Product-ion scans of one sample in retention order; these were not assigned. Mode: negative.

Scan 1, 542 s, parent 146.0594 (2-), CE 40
102.056 (999), 128.035 (548)

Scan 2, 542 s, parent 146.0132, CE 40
102.056 (999), 128.035 (504)

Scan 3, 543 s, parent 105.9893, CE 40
59.996 (999), 78.959 (369), 105.989 (125)

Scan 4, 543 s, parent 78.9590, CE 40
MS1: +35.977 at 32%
78.919 (39), 78.959 (999)

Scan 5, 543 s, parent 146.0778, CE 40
102.056 (999), 128.035 (472)

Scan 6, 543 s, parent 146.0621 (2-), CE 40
102.056 (999), 128.035 (478)

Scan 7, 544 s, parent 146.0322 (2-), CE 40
102.056 (999), 128.035 (520)

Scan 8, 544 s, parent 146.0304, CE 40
102.056 (999), 128.035 (505)

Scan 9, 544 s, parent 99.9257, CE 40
58.030 (47), 99.926 (999)

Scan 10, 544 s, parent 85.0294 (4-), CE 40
51.429 (64), 55.019 (57), 57.034 (89), 57.518 (50), 85.029 (999), 92.559 (55), 130.470 (52), 185.425 (51), 187.129 (70), 197.420 (50)

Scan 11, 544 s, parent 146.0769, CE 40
102.056 (999), 128.035 (475)

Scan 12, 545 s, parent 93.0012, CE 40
65.040 (352), 73.011 (499), 74.991 (999), 76.988 (564), 93.001 (423)

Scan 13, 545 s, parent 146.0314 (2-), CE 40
102.056 (999), 128.035 (525)

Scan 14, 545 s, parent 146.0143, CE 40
102.056 (999), 128.035 (515)

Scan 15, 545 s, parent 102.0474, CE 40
79.557 (987), 84.045 (999)

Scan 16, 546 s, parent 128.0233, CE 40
82.030 (999), 84.045 (568)

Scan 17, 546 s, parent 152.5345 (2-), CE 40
74.025 (298), 107.066 (999), 128.035 (65), 134.049 (528)

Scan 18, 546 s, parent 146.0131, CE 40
102.056 (999), 128.035 (484)

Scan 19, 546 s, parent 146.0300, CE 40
102.056 (999), 128.035 (511)

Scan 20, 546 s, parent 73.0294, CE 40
58.006 (7), 73.029 (999)

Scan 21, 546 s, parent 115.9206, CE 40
99.926 (362), 115.921 (999)

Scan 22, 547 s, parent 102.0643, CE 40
65.403 (568), 65.639 (592), 72.161 (546), 84.045 (999)

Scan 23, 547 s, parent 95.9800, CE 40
77.970 (999), 78.959 (167), 95.980 (413)

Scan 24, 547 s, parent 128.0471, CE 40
82.030 (999), 84.045 (446)

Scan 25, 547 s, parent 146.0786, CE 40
102.056 (999), 128.035 (509)

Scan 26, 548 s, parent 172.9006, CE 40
62.964 (199), 78.919 (999), 92.975 (365), 111.081 (62), 142.890 (79), 154.947 (218), 172.901 (321)

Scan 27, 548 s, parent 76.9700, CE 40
59.967 (25), 59.985 (16), 61.964 (5), 76.970 (999)

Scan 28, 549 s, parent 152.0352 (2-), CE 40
74.025 (53), 78.959 (82), 96.970 (45), 107.066 (999), 134.049 (592), 152.036 (143)

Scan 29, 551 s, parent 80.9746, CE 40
62.964 (64), 78.959 (991), 80.975 (999)

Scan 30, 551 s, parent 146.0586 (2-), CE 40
102.056 (999), 128.035 (481)

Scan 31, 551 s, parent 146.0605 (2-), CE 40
102.056 (999), 128.035 (494)

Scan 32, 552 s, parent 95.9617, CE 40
77.970 (478), 78.959 (999), 95.962 (128)

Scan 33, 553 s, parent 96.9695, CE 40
78.959 (999), 96.970 (186)

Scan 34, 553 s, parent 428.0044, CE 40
78.959 (159), 80.975 (999), 162.957 (381), 220.801 (52), 228.017 (91), 264.042 (88), 304.283 (101), 350.679 (57)

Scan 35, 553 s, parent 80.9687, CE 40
62.964 (58), 78.959 (999)

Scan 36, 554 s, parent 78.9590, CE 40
78.959 (999)

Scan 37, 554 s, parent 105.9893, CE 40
59.996 (999), 78.959 (491), 105.989 (108)

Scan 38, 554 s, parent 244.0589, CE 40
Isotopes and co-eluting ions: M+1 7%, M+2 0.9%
60.993 (172), 61.988 (59), 62.964 (86), 78.959 (462), 80.975 (999), 95.962 (173), 96.970 (353), 140.941 (193), 158.952 (171), 162.957 (386)

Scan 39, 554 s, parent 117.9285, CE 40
72.009 (10), 74.024 (28), 100.926 (243), 117.929 (999)

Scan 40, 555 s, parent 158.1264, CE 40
62.964 (999), 140.941 (287), 158.127 (327)

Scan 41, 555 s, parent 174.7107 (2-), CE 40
58.030 (381), 59.014 (239), 59.033 (225), 88.040 (999), 89.044 (980), 115.023 (281), 116.007 (214), 131.055 (456), 156.946 (441), 157.034 (149)

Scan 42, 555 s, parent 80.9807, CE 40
62.964 (70), 78.959 (999)

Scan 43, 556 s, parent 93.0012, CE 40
65.040 (358), 73.011 (536), 74.991 (999), 76.988 (627), 93.001 (401)

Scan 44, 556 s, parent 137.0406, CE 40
74.024 (140), 92.047 (999), 93.034 (169), 108.022 (644), 111.937 (106), 119.017 (234), 137.040 (442)

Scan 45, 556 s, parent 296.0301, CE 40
78.959 (497), 140.012 (460), 152.996 (97), 214.049 (999)

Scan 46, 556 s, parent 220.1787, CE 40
55.047 (13), 78.959 (15), 148.053 (69), 177.129 (14), 205.123 (284), 220.179 (999)

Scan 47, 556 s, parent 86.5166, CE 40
59.014 (48), 71.014 (50), 78.959 (999)

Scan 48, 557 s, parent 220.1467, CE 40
55.037 (10), 55.039 (12), 55.044 (11), 78.959 (17), 88.977 (11), 148.053 (57), 156.937 (11), 205.124 (237), 220.147 (999)

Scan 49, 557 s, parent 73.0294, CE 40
72.993 (20), 73.029 (999)

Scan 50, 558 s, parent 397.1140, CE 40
52.047 (43), 78.959 (625), 80.974 (50), 140.012 (506), 152.996 (162), 186.995 (52), 192.893 (43), 214.049 (999), 304.271 (74), 342.087 (49)

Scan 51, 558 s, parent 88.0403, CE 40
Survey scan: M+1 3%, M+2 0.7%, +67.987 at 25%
59.014 (27), 88.040 (999)

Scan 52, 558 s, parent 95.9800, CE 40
77.970 (611), 78.959 (999), 95.980 (215)

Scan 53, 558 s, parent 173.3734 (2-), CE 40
58.030 (295), 59.014 (175), 71.014 (73), 88.040 (999), 96.993 (42), 112.040 (58), 114.019 (183), 115.003 (145), 130.051 (258), 156.030 (59)

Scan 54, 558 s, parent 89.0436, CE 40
59.014 (79), 60.993 (45), 61.901 (41), 71.014 (56), 73.012 (53), 87.009 (46), 89.043 (999)

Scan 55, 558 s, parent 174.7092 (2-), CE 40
58.030 (426), 59.014 (252), 59.033 (205), 88.040 (980), 89.044 (999), 115.023 (246), 116.007 (222), 131.055 (465), 156.946 (193), 157.034 (128)

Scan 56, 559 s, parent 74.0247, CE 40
74.025 (999)

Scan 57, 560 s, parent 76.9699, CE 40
59.967 (20), 59.985 (22), 76.970 (999)

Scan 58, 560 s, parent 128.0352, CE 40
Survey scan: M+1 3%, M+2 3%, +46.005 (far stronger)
74.530 (15), 82.030 (20), 87.796 (14), 120.597 (12), 128.035 (999)

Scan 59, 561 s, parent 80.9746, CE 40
62.964 (67), 78.959 (999), 80.975 (967)

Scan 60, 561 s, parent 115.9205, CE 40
72.017 (23), 99.926 (413), 115.921 (999)

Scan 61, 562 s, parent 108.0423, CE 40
75.013 (513), 77.028 (999), 90.923 (140), 99.926 (142), 108.042 (425)

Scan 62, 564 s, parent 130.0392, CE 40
58.030 (674), 88.040 (999)

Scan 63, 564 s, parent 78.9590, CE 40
78.919 (10), 78.959 (999)

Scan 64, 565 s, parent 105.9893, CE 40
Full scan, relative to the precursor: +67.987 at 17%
59.996 (999), 78.959 (555), 105.989 (136)

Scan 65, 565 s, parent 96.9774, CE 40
78.959 (999), 78.967 (238), 96.977 (96)

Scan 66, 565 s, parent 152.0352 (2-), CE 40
74.025 (85), 78.959 (962), 96.970 (421), 122.037 (300), 137.020 (58), 152.035 (999)

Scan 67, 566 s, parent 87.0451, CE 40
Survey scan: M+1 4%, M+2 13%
78.959 (284), 87.045 (999)

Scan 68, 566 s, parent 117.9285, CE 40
74.024 (29), 100.926 (231), 117.929 (999)

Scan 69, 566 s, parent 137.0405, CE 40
74.024 (113), 92.047 (999), 93.034 (88), 108.022 (310), 111.937 (46), 119.017 (262), 119.030 (64), 137.041 (441)

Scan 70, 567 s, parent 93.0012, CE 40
65.040 (251), 73.011 (482), 74.991 (999), 76.988 (447), 93.002 (408)

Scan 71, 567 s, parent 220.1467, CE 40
148.053 (55), 205.123 (260), 205.144 (12), 220.147 (999)

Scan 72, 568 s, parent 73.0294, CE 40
72.993 (27), 73.029 (999)

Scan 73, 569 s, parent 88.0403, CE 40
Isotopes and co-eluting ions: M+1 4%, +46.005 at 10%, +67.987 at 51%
51.541 (30), 88.040 (999)

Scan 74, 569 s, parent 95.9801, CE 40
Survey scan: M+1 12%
77.970 (999), 78.959 (421), 95.980 (394)

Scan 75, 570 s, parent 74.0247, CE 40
74.025 (999)

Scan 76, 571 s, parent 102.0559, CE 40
59.013 (39), 73.029 (170), 84.045 (89), 102.056 (999)

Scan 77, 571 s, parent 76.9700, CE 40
59.967 (17), 59.985 (19), 61.964 (8), 76.970 (999)

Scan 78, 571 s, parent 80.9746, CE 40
62.964 (61), 78.959 (993), 80.975 (999)

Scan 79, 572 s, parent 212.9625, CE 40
78.959 (999), 180.900 (81), 212.962 (186)

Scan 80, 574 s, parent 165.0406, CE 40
74.991 (66), 75.009 (188), 78.959 (65), 79.957 (360), 121.029 (360), 149.009 (999), 165.041 (366)

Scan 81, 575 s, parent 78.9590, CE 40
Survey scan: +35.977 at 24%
78.919 (16), 78.959 (999)

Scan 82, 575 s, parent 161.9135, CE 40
78.959 (165), 115.921 (999), 161.913 (176)

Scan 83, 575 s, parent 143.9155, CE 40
99.926 (999), 143.916 (118)

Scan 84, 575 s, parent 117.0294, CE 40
73.029 (999), 99.009 (99), 99.926 (266)

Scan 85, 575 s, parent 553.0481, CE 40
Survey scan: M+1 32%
67.921 (100), 78.959 (999), 96.969 (492), 114.846 (103), 203.995 (115), 211.002 (133), 237.976 (145), 323.028 (871), 436.795 (137), 480.842 (113)

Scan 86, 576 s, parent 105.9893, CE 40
59.996 (999), 78.959 (519), 105.989 (149)

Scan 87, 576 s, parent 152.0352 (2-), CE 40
74.025 (33), 78.959 (315), 80.965 (18), 96.969 (116), 122.037 (271), 137.019 (46), 152.035 (999), 226.936 (29), 226.964 (71), 304.291 (43)

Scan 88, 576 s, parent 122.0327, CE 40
66.035 (236), 78.959 (784), 94.030 (981), 94.038 (554), 122.033 (999)

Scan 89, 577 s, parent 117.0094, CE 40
73.029 (999), 99.009 (78), 99.926 (253)

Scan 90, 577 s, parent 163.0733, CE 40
78.959 (999), 89.043 (57), 100.057 (154), 116.921 (119), 145.050 (106), 163.074 (383)

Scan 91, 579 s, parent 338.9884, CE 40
78.959 (317), 96.970 (999), 99.926 (61), 100.934 (187), 108.057 (75), 115.921 (158), 116.928 (67), 168.991 (307), 192.971 (44), 276.879 (54)

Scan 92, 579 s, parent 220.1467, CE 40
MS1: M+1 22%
55.036 (13), 55.044 (11), 55.047 (11), 148.053 (50), 205.123 (272), 220.147 (999)

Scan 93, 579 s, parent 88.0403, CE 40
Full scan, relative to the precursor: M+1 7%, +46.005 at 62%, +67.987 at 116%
64.771 (24), 74.527 (29), 85.841 (29), 88.040 (999)

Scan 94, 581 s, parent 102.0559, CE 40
61.988 (40), 73.029 (237), 84.045 (75), 102.056 (999)

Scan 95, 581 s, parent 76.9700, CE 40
59.967 (19), 59.985 (19), 61.964 (6), 76.970 (999)

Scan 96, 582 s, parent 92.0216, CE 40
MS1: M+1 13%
59.967 (67), 60.967 (67), 74.991 (244), 75.990 (999), 75.994 (156), 92.022 (178)

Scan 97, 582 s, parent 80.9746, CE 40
62.964 (58), 78.959 (999), 80.975 (984)

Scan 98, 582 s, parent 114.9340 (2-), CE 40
71.014 (70), 71.050 (152), 78.732 (21), 84.968 (22), 97.931 (173), 102.477 (21), 110.729 (26), 114.934 (999), 161.408 (24), 194.613 (22)

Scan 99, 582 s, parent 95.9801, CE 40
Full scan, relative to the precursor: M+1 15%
77.970 (999), 78.959 (461), 95.980 (408)

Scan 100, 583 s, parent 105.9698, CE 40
59.996 (999), 78.959 (694)

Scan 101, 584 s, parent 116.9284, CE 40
73.029 (90), 74.033 (231), 100.926 (999)

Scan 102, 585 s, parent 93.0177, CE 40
65.039 (377), 73.011 (460), 74.991 (999), 76.988 (637)

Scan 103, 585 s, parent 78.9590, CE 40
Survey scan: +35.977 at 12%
78.919 (7), 78.959 (999)

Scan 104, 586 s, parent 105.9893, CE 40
59.996 (999), 78.959 (688), 105.989 (107)

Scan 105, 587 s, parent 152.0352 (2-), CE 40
65.399 (13), 74.024 (22), 78.959 (120), 80.965 (16), 96.969 (74), 122.037 (281), 135.033 (19), 137.020 (47), 152.035 (999), 232.709 (20)

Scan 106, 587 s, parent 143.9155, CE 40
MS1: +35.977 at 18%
99.926 (999), 143.915 (116)

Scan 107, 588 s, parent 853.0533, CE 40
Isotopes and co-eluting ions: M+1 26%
78.959 (999), 96.970 (42), 134.047 (433), 158.925 (635), 272.957 (82), 328.045 (67), 426.022 (928)

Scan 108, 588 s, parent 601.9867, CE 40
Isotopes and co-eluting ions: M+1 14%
75.083 (257), 78.959 (795), 134.048 (558), 158.925 (608), 182.191 (272), 287.271 (330), 304.297 (764), 319.341 (299), 426.024 (999)

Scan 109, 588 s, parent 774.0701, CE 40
78.959 (999), 134.047 (490), 158.925 (694), 233.016 (52), 272.957 (52), 328.046 (81), 408.007 (40), 426.022 (944)

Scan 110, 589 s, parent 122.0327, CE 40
78.959 (607), 94.030 (999), 94.038 (650), 122.033 (881)

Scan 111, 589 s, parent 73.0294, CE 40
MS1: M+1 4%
54.017 (7), 73.029 (999)

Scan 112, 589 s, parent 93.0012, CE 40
65.040 (314), 73.011 (522), 74.991 (999), 76.988 (541), 93.001 (352)

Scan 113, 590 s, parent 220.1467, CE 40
55.036 (13), 78.959 (109), 148.053 (74), 205.123 (267), 220.147 (999)

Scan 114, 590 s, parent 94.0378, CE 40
66.035 (107), 76.970 (879), 94.038 (999)

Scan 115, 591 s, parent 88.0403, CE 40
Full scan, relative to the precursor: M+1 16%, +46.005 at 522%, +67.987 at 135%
56.006 (26), 88.040 (999)

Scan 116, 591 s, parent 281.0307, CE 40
78.959 (999), 140.012 (834), 230.886 (43)

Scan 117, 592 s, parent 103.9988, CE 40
60.009 (646), 72.009 (353), 74.025 (999)

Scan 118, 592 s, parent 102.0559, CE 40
73.029 (243), 84.045 (57), 102.056 (999)

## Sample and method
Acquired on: Thermo Q Exactive HF-X Orbitrap
Sample: method: data-dependent MS/MS, negative mode; run type: pooled QC; material: Brain; chromatography: HILIC; SeQuant ZIC- pHILIC (150 x 2.1mm,5um)
Project: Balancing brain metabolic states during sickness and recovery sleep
